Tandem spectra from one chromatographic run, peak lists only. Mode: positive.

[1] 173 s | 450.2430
144.0769:6 177.1177:4 210.1166:6 221.1487:5 288.9183:5 311.1946:4 350.9763:4 383.1832:4 413.2121:4 450.2440:100

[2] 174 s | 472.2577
80.9492:6 86.0960:6 89.0627:6 210.1247:9 253.1925:6 276.1544:7 352.9503:6 353.0351:7 428.9886:6 472.2574:100

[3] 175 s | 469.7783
89.0593:79 135.0060:74 140.0656:100 212.0292:84 212.9633:81 238.9587:77 272.8981:81 350.9178:77 361.1783:79 377.9203:91

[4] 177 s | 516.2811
134.0904:7 177.1217:8 225.0985:9 362.9000:7 391.9168:10 441.9886:7 464.0030:9 472.8222:7 479.4121:7 516.2873:100

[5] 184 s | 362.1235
120.0814:6 149.0731:27 150.0934:13 168.1036:24 212.1246:6 214.0578:14 215.0527:5 298.1533:10 319.0043:6 362.1196:100

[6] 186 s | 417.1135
228.0335:96 229.0371:11 246.0447:90 247.0260:4 247.0518:18 264.0561:65 265.0645:7 289.1103:4 415.1446:7 417.1097:100

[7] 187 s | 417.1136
201.0411:5 228.0332:58 229.0340:8 230.0309:5 246.0453:100 247.0458:5 264.0570:54 267.0616:7 306.0795:5 417.1132:78

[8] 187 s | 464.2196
107.0857:8 225.1001:9 268.1564:10 288.1598:18 297.1238:62 371.2316:12 373.1744:10 383.8150:10 453.7061:11 464.2140:100

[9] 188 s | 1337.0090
138.0575:67 168.0645:30 204.0875:100 274.0927:52 292.1022:33 366.1393:55 983.7902:33 1259.2748:25 1322.3555:29 1331.7692:29

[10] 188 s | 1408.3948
138.0546:71 139.0580:26 168.0670:56 204.0866:100 274.0923:64 366.1373:75 1230.3888:28 1316.8619:23 1403.6263:26 1405.3285:25

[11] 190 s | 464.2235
118.0752:7 123.1199:6 292.0840:9 297.1228:26 298.1281:9 328.9450:6 339.9819:7 361.0433:10 404.1985:8 464.2203:100

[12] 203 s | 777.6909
111.8780:16 120.0811:47 633.7615:23 656.3313:25 723.6094:19 725.3607:16 731.6813:100 741.1179:21 756.6505:20 777.6923:84

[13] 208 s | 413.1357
91.0771:8 142.9409:100 144.9352:7 197.1326:9 264.1865:7 265.1432:6 330.9844:11 338.2666:12 369.1913:7 411.2180:8

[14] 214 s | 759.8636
86.0962:100 120.0803:39 136.0752:39 159.0936:23 694.7972:18 699.3714:23 729.8989:18 746.9586:18 752.8212:18 754.6879:18

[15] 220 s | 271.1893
83.0249:3 115.9562:3 175.9829:4 181.1106:2 195.1371:5 209.9527:3 214.0042:3 245.0495:3 255.1588:5 271.1891:100

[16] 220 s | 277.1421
257.2610:7 275.2755:16 277.1404:100

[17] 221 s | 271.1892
138.0905:5 195.1367:5 252.1560:4 267.0083:3 271.1885:100

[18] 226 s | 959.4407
120.0797:100 136.0760:85 147.0770:56 187.1077:30 225.1230:37 231.0977:31 248.1253:41 287.1367:32 288.1591:44 416.1955:32

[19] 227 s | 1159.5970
136.0756:62 147.0762:28 201.1267:21 248.1283:80 270.1451:29 288.1570:42 398.2053:33 416.2156:100 417.2142:27 702.3424:23

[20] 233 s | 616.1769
227.8174:6 475.9910:7 493.9298:6 555.0544:7 556.1733:7 557.1598:11 558.1579:12 599.2471:10 614.1894:8 616.1797:100

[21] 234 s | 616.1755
333.9473:2 457.9891:2 498.1520:11 499.1566:4 540.0086:2 557.1638:6 558.1671:3 559.1725:3 614.1816:8 616.1775:100

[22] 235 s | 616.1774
351.3897:1 496.1470:1 498.1515:5 499.1517:4 540.0145:1 557.1616:15 558.1647:6 559.1641:3 614.1817:11 616.1779:100

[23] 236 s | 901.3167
136.0788:5 226.9521:6 279.2578:4 285.1290:5 557.1822:4 614.1771:12 616.1771:100 617.1816:33 618.1804:7 647.4130:4

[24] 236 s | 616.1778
351.9566:1 497.1419:1 498.1445:5 499.1559:2 500.1600:1 555.1664:1 557.1685:11 558.1694:7 614.1808:6 616.1772:100

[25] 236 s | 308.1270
216.9565:11 230.8663:8 235.1320:4 256.9184:3 263.2200:7 282.9343:8 308.1304:100

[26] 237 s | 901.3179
558.1712:17 614.1693:17 616.1722:100 617.1711:52 618.1909:30 753.7182:16 822.4802:18 860.0917:17 871.1863:28 890.7206:32

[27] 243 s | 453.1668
260.8549:14 314.7411:11 342.8918:7 345.2237:13 360.9088:6 364.8431:10 427.8121:7 446.8530:7 451.3094:6 453.1634:100

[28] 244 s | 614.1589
80.9488:20 435.2328:21 448.5186:20 464.8238:25 497.1579:28 498.1443:26 516.6853:21 557.1649:85 572.1480:47 614.1677:100

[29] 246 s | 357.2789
95.0810:9 107.0872:9 151.1466:9 189.1625:10 215.1841:13 257.2345:9 275.2071:9 339.2400:11 340.2417:13 357.2839:100

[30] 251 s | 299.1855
139.0796:11 176.8964:4 199.0372:6 209.8825:6 265.1843:10 280.2388:8 282.2775:8 299.1849:100

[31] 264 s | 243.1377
220.0030:10 230.8610:6 231.9465:10 243.1387:100

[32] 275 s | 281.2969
80.9478:10 121.1024:8 172.8656:8 192.9063:8 215.9274:11 257.8775:11 258.9009:9 269.0942:11 270.2906:20 281.2961:100

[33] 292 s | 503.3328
109.0989:9 149.0965:9 248.2206:11 283.0917:10 283.1873:9 359.9914:8 365.2684:11 501.3284:16 501.3877:15 503.3371:100

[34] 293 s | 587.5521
196.0702:5 277.2295:5 296.8701:5 299.1392:6 306.1594:7 331.1831:7 455.3274:5 516.7971:5 539.9940:5 587.5516:100

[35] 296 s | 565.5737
84.9632:17 281.2978:37 282.2791:100 299.3113:30 310.3125:60 327.3364:80 328.3347:18 525.2958:24 527.4226:16 565.5692:86

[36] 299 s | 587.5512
202.0297:4 233.9861:5 421.2195:4 460.7463:4 532.2863:4 543.4279:5 547.2852:6 548.2393:4 584.2510:6 587.5471:100

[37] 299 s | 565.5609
162.0154:12 281.2960:28 282.2832:50 299.3109:36 309.3328:14 310.3102:27 327.3368:45 328.3428:21 472.7650:12 565.5689:100

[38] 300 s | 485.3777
113.0972:62 281.2629:54 319.2711:88 339.2262:52 347.2604:50 389.3427:66 429.3439:46 431.3526:100 449.3686:73 465.3604:62

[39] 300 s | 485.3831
123.1178:47 175.1496:59 263.2397:44 273.2312:50 291.2357:67 305.2520:62 319.2589:62 431.3456:100 447.3455:46 449.3727:99

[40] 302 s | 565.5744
184.8939:11 281.2958:13 282.2803:72 299.3071:49 310.3124:100 311.3112:18 327.3415:31 381.1652:14 525.3096:11 563.3857:15

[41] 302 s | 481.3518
189.0092:11 203.1504:12 245.1650:11 261.1427:11 299.2577:11 339.2785:16 443.3232:10 447.3555:10 479.3498:25 481.3473:100

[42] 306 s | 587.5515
143.0842:2 150.0542:2 199.0255:2 287.1308:2 509.4531:2 543.3331:2 547.2879:3 549.3082:2 551.3391:2 587.5463:100

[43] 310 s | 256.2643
91.0550:8 99.0386:10 140.9875:8 158.9855:10 163.1472:9 165.1630:8 181.1672:8 233.9030:10 238.2503:10 256.2677:100

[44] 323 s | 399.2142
107.0863:13 125.0183:11 189.1680:12 317.3293:11 336.1671:10 339.1949:10 356.6727:9 378.2820:12 391.2439:11 399.2122:100

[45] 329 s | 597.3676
201.0421:11 373.1879:49 374.1927:10 391.1987:100 392.2025:50 393.2050:36 394.1979:11 576.4775:13 595.3620:15 597.3625:49

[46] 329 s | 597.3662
373.1921:29 389.1812:20 391.1992:100 392.1999:24 393.1880:32 558.4661:16 559.4698:19 576.4689:25 595.5531:35 597.3601:37

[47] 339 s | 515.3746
237.1504:26 247.1691:43 265.1779:100 266.1858:17 273.1852:39 459.4221:13 512.5023:13 513.3553:21 513.4988:23 515.3787:27

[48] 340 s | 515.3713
161.1338:25 237.1505:50 247.1658:45 265.1770:71 273.1884:78 291.1936:26 459.4123:60 501.4091:27 513.5011:29 515.3702:100

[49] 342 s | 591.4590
279.2320:24 339.2531:17 403.3580:15 557.4568:22 575.4640:28 577.4800:18 588.5529:100 589.4452:34 589.5589:36 591.4614:79

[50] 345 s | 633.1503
223.0676:10 225.0455:9 333.2512:6 357.0662:11 371.1011:7 473.3668:7 631.2466:7 631.3929:14 631.4656:18 633.1516:100

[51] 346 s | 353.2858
85.1054:8 101.0408:5 125.1320:6 231.1548:8 313.3034:6 321.3314:5 331.3043:17 334.3174:7 338.3434:6 353.2817:100

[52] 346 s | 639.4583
337.1198:4 353.2885:12 357.2013:4 359.2180:13 360.2192:3 361.2339:14 362.2402:3 636.4306:5 637.4366:21 639.4582:100

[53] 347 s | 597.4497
279.2346:6 391.3594:7 405.3728:4 435.3481:7 559.4733:12 577.4877:15 578.4877:5 594.4722:4 595.4341:26 597.4506:100

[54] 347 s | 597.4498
279.2352:6 319.2272:4 391.3600:5 405.3749:4 435.3492:6 559.4763:9 577.4849:11 578.4852:4 595.4354:25 597.4481:100

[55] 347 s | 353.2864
101.0455:11 111.0799:10 153.9361:10 239.2207:7 248.2924:15 265.8617:7 283.1003:10 285.0196:9 338.3489:10 353.2840:100

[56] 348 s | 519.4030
237.1458:5 239.1634:87 240.1679:13 257.1740:2 303.2311:18 304.2333:3 321.2396:2 377.2715:2 517.3878:10 519.4023:100

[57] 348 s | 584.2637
227.1187:3 271.1081:2 286.1334:25 287.1357:5 297.1252:7 299.1407:100 300.1433:18 582.2480:3 584.2628:42

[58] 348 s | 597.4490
279.2318:4 319.2195:3 391.3645:3 435.3491:4 559.4717:9 577.4857:8 578.4861:3 594.4783:6 595.4324:34 597.4505:100

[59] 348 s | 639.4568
357.2039:3 359.2160:18 361.2328:9 362.2467:3 636.4350:4 636.4804:3 637.3887:4 637.4427:16 637.4977:5 639.4572:100

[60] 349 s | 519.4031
237.1468:4 239.1639:93 240.1673:13 303.2312:22 304.2366:3 517.3914:9 519.4033:100

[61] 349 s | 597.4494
279.2343:7 391.3574:8 405.3731:5 435.3461:8 559.4745:12 560.4736:4 577.4830:17 594.4749:6 595.4352:26 597.4480:100

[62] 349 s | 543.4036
124.0800:2 245.1554:7 246.1577:4 261.1450:14 265.1820:4 321.2391:6 540.5288:9 541.3922:10 541.5318:6 543.4017:100

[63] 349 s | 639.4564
359.2190:25 360.2234:7 361.2320:18 362.2455:8 465.3546:4 636.4153:7 636.4901:4 637.4430:20 637.4880:7 639.4561:100

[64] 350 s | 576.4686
265.2165:42 279.2327:27 309.2419:27 403.3625:50 557.4609:100 558.4593:41 559.4653:37 573.4478:41 573.4748:29 574.4576:45

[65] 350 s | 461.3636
133.1012:11 185.0186:13 190.9129:13 191.1485:11 323.1232:17 359.2063:22 385.2281:13 395.2261:11 445.4049:24 461.3583:100

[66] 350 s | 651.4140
139.1108:21 371.1737:52 373.1965:16 391.2003:30 392.2070:21 619.4236:23 648.3948:22 649.4092:21 649.4701:18 651.4138:100

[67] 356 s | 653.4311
199.0286:14 371.1740:39 373.1834:35 375.1851:21 389.1844:17 391.1978:100 392.1871:16 393.2026:45 619.4334:26 651.4164:38

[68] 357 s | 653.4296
279.2364:16 371.1736:16 373.1903:25 389.1839:23 391.1991:100 392.1989:38 393.1968:45 619.4349:13 651.4113:24 653.4238:52

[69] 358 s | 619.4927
337.2347:7 338.2404:2 339.2514:26 340.2537:5 393.9677:2 540.0042:4 558.0192:2 616.4623:9 617.4772:34 619.4920:100

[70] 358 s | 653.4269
371.1714:14 373.1886:18 374.1782:8 375.1874:8 376.1864:8 391.2017:100 392.1998:10 393.1959:22 619.4454:9 653.4285:24

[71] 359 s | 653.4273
371.1729:9 373.1886:48 374.1947:13 389.1850:9 391.2002:100 393.1942:26 394.1998:9 485.3543:10 651.4101:14 653.4346:45

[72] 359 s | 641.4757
171.0795:9 286.9865:12 359.2115:21 361.2360:48 362.2414:21 517.4668:11 561.3510:11 583.2473:10 639.4510:57 641.4683:100

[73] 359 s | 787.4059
125.0022:3 184.0746:100 185.0780:12 617.4777:10 618.4717:3 619.4929:44 620.4886:18 621.4967:6 783.5713:31 784.5729:17

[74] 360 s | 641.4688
176.9892:11 200.9564:13 284.8096:13 359.2173:11 361.2341:100 455.2468:14 501.4074:12 602.4323:12 639.4081:18 639.4508:67

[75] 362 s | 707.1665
184.0760:25 281.0488:6 324.7918:5 355.0709:12 371.1080:6 372.0994:10 430.0882:7 543.3998:7 705.5849:6 707.1723:100

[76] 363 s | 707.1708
184.0725:10 297.0863:3 355.0604:3 356.0682:4 357.0774:9 371.1032:3 372.1057:4 373.1085:4 447.1264:5 707.1697:100

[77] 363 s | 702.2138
184.0762:63 223.0663:49 355.0720:96 356.0705:33 357.0684:46 371.1037:100 373.1073:33 429.0902:55 445.1242:39 446.1191:34

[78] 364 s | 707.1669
184.0748:10 223.0684:4 225.0686:3 371.1047:5 372.1041:5 373.1087:7 375.1071:3 429.0883:4 445.1146:3 707.1700:100

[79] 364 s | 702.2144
184.0742:38 223.0680:33 298.0920:29 355.0703:78 356.0664:34 359.0291:35 371.1010:100 372.1056:32 373.1038:29 429.0821:62

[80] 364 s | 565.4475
282.2801:38 309.3255:19 310.3197:41 311.3167:17 317.2134:20 549.4551:28 562.5211:20 563.4400:22 563.4717:19 565.4471:100

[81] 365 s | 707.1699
184.0775:29 282.0576:5 283.0464:6 299.0862:6 300.0638:6 357.0610:7 371.1017:6 373.1053:10 705.5329:7 707.1686:100

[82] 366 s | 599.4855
143.1069:11 190.9045:15 296.2612:12 319.2267:68 419.3481:11 561.4952:21 562.4875:14 579.4932:17 597.3865:17 597.4484:100

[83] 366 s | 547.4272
111.1200:49 265.1889:57 276.2802:51 298.3434:69 313.0601:56 345.3612:53 405.2949:100 433.3244:54 497.4430:54 545.3771:50

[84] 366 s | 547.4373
295.2210:40 405.2971:100 406.3009:63 515.4432:79 530.4221:42 531.4373:41 533.4702:44 545.4138:81 545.4896:78 547.4342:87

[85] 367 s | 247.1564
82.9470:3 117.9598:7 124.0878:100 125.0890:10 166.1166:5 178.9619:4 190.1123:6 206.1448:7 233.8609:3 234.8646:4

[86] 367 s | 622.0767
262.2536:10 339.2519:21 341.2042:11 393.9711:8 413.9735:10 540.0045:36 558.0181:13 618.4704:8 619.4928:100 620.4936:38

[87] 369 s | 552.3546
137.0919:5 190.9063:6 437.2967:5 481.2203:4 487.3148:5 515.4468:8 517.4688:6 549.4479:11 550.3981:5 550.6320:100

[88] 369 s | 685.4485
82.9476:18 182.0773:10 184.0582:13 190.9071:22 245.8490:11 311.1521:13 520.3671:10 521.3822:22 623.4661:10 685.4408:100

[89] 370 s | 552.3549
181.1240:6 261.2261:6 265.1776:6 339.3083:5 495.3342:5 511.3707:6 517.4767:7 549.3897:6 550.4551:12 550.6270:100

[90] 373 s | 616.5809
317.2126:26 320.2338:24 335.1530:27 337.1634:64 337.2331:79 339.2516:76 540.0098:23 558.0032:25 614.4406:26 616.5873:100

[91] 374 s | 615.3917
279.2288:68 317.2045:84 337.1645:100 337.2339:57 338.1780:77 339.1646:89 339.2541:86 340.2655:62 613.4110:81 613.4689:60

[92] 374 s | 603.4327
82.9461:13 109.0991:11 268.0907:12 295.1654:12 324.2080:25 376.9953:13 561.3286:12 600.4713:34 601.4777:39 603.4367:100

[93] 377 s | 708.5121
184.0742:24 439.2035:36 495.2540:24 497.2823:23 551.3275:35 552.3268:19 607.4037:28 663.4581:100 664.4557:62 708.5166:44

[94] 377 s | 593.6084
188.1179:11 280.2341:14 301.2152:12 309.3254:39 310.3135:100 311.3116:34 314.3322:12 327.3406:64 590.4548:14 591.4952:16

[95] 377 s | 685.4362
685.3432:2 685.4357:100

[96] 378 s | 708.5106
495.2551:40 496.2823:16 551.3282:54 552.3333:28 607.3911:60 608.3981:18 609.3946:14 663.4587:100 664.4589:42 665.4589:33

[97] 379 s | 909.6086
124.0868:14 125.0947:8 148.0901:5 247.1689:100 248.1764:11 371.0334:6 579.4437:6 685.4471:7 745.3703:7 865.3132:5

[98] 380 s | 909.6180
104.1092:7 124.0888:28 189.1079:8 245.1012:15 247.1686:100 248.1913:10 319.2342:10 412.8519:8 575.4617:7 685.4446:8

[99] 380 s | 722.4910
495.2609:3 496.2712:2 551.3365:5 552.3265:3 607.3915:8 663.4553:14 664.4581:8 685.3466:2 685.4353:100 686.4387:27

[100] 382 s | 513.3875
123.0390:9 162.9131:11 256.2634:10 257.2669:11 315.1972:9 343.0915:12 484.8031:9 492.4271:11 495.4190:11 513.3913:100

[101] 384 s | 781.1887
184.0748:100 341.0195:8 371.1035:10 372.1054:12 373.0957:14 387.2874:7 389.2891:6 575.5063:7 597.4820:13 781.1862:92

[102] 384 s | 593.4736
279.2360:35 309.3268:17 310.3121:72 317.2084:48 327.3470:49 339.2546:18 343.2207:18 433.2963:20 591.4598:22 593.4823:100

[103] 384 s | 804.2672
166.0680:5 184.0739:100 527.3256:5 621.4758:13 622.4868:12 745.4844:8 747.4863:6 800.5353:9 800.5870:7 801.5803:6

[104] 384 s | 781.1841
184.0740:77 355.0664:7 357.0702:9 371.0963:10 372.1054:7 373.0941:6 597.4872:10 721.4815:11 723.4886:5 781.1875:100

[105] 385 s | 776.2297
281.0540:44 299.0660:54 355.0717:100 356.0751:49 371.1046:83 372.1061:32 373.1026:28 445.1113:53 519.1400:38 774.5478:35

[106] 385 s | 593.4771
297.2461:10 309.3252:20 310.3121:65 317.2062:25 327.3398:13 328.3425:29 339.2448:29 340.2544:17 564.7466:11 593.4717:100

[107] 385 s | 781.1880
146.9798:6 184.0750:100 185.0783:6 371.1076:7 447.1208:7 503.1121:5 597.4765:5 721.4697:8 778.5869:7 781.1795:66

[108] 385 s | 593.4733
309.3271:12 310.3122:54 311.3249:12 317.2129:22 318.2125:9 327.3428:20 339.2550:22 423.2518:8 449.1111:10 593.4797:100

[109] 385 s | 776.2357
146.9823:29 307.3018:24 355.0688:100 359.0255:40 371.0998:97 372.0977:27 445.1317:33 503.1133:42 721.4835:45 774.5370:66

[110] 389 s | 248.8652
124.0624:7 124.0885:100 125.0928:25 126.0812:5 148.0882:16 165.1162:9 208.1555:10 247.1677:16 247.2499:9

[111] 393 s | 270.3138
126.0275:100 230.1471:48

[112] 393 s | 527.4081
107.9657:10 140.9026:9 190.9050:94 191.8969:10 244.2272:10 256.8301:11 324.8145:11 381.3056:13 473.1283:9 527.4085:100

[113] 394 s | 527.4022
80.9481:15 162.9093:9 190.9053:75 191.9057:11 208.9131:9 209.9016:12 345.9814:11 404.2572:11 525.4250:19 527.4044:100

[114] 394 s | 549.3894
190.9937:48 247.1696:46 291.2489:56 321.2476:59 418.4112:34 487.4491:38 517.4619:46 533.4973:40 538.9429:38 549.3860:100

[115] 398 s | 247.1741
80.9480:6 107.0605:2 124.0874:100 125.0907:4 148.0880:14 163.9663:7 166.1206:3 175.1063:3 206.1349:8

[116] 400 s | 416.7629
80.9490:100 82.9438:19 135.0863:13 151.0737:19 214.9322:13 237.0032:11 278.8035:14 391.2694:11 414.3304:12 414.3937:12

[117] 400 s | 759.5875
184.0748:100 185.0780:2

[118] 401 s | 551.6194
80.9462:100 132.9809:37 172.1177:40 190.9123:41 218.8507:40 323.9507:39 346.7956:44 367.4227:38 382.3085:52 549.4437:38

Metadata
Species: Homo sapiens
Instrument: maXis
Study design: Human blood plasma was collected over time after a dose of probe drugs (omeprazole, dextromethorphan, caffeine, midazolam) before and after antibiotic treatment to test how the gut microbiome affects drug metabolism. The data also serve to test ion identity networking.
Preparation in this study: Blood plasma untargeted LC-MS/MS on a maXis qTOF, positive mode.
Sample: time: 480 min after dosing; method: LC-MS/MS positive mode maXis; material: blood plasma; clinical group: before antibiotics; treatment: probe drugs (omeprazole, dextromethorphan, caffeine, midazolam)
Project: INN - Drug Metabolism Blood
